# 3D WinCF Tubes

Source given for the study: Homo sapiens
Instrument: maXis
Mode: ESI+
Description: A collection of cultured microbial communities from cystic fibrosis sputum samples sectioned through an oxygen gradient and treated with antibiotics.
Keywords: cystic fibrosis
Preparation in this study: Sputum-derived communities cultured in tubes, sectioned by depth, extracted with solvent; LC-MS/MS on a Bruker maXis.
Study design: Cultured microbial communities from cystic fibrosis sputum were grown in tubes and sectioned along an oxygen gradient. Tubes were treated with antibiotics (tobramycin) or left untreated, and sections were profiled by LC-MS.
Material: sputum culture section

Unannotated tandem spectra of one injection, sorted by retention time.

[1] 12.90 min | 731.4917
Peak m/z | Abundance
--- | ---
115.0712 | 5
127.9514 | 4
131.0323 | 5
151.0193 | 4
158.9628 | 4
184.0709 | 39
199.1698 | 4
337.2731 | 7
339.2932 | 4
341.2990 | 5
385.3333 | 5
399.9381 | 5
489.5026 | 5
490.5031 | 5
490.5823 | 5
560.4877 | 7
561.4995 | 7
566.5435 | 4
588.5367 | 4
603.5421 | 5
617.5305 | 4
633.7292 | 5
676.1614 | 6
682.5654 | 4
683.6409 | 5
683.7812 | 4
685.4355 | 11
686.4391 | 100
686.5427 | 6
687.2237 | 6
687.4424 | 99
688.4480 | 28
689.4487 | 8
706.4686 | 5
727.4676 | 5
728.4730 | 8

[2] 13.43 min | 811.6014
Peak m/z | Abundance
--- | ---
86.0949 | 11
168.0641 | 8
184.0735 | 100
184.1058 | 15
185.0850 | 13
204.0891 | 15
207.9953 | 11
208.9970 | 8
216.1029 | 14
222.9357 | 9
282.0330 | 8
289.9292 | 13
338.2824 | 11
384.8369 | 10
404.7777 | 10
421.0474 | 8
474.8934 | 10
485.8944 | 8
489.8240 | 8
500.7287 | 10
503.8517 | 8
520.3694 | 11
522.8437 | 11
531.8455 | 11
545.6548 | 11
570.7229 | 10
605.5591 | 9
626.5570 | 12
627.7020 | 9
629.5410 | 9
654.2683 | 16
679.8865 | 11
726.6440 | 9
750.5867 | 11
792.4632 | 9
811.5965 | 9

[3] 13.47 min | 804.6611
Peak m/z | Abundance
--- | ---
81.0668 | 14
123.1137 | 12
125.0001 | 14
158.9624 | 14
184.0737 | 100
185.0783 | 11
206.0990 | 14
252.8766 | 11
266.1652 | 11
277.0014 | 9
298.8480 | 11
350.8871 | 12
359.2399 | 9
384.8409 | 12
410.9159 | 17
428.4133 | 11
435.1295 | 11
466.8489 | 12
472.5269 | 12
474.8372 | 11
495.7195 | 12
495.7504 | 13
520.7505 | 10
530.6956 | 10
537.2873 | 10
570.8133 | 10
574.5809 | 9
600.5751 | 9
600.8383 | 14
606.1317 | 11
612.8157 | 9
637.8228 | 14
698.9316 | 9
721.1675 | 9
749.4818 | 12
802.6976 | 9

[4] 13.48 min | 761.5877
Peak m/z | Abundance
--- | ---
90.9746 | 10
103.0433 | 9
124.9980 | 10
184.0747 | 100
185.0765 | 14
186.0883 | 9
204.0835 | 9
248.9879 | 7
341.3021 | 7
358.8784 | 7
366.1375 | 10
372.8818 | 14
384.3616 | 8
396.8823 | 9
409.3864 | 9
416.8772 | 8
420.9784 | 14
422.8402 | 7
466.7547 | 7
480.9473 | 8
493.8494 | 9
500.8492 | 8
502.8041 | 10
524.2314 | 8
530.7325 | 8
569.2189 | 7
600.6534 | 10
602.6038 | 7
604.7576 | 7
608.6551 | 8
647.6603 | 10
649.8831 | 8
671.7274 | 9
681.7075 | 8
724.6044 | 8
761.5914 | 8
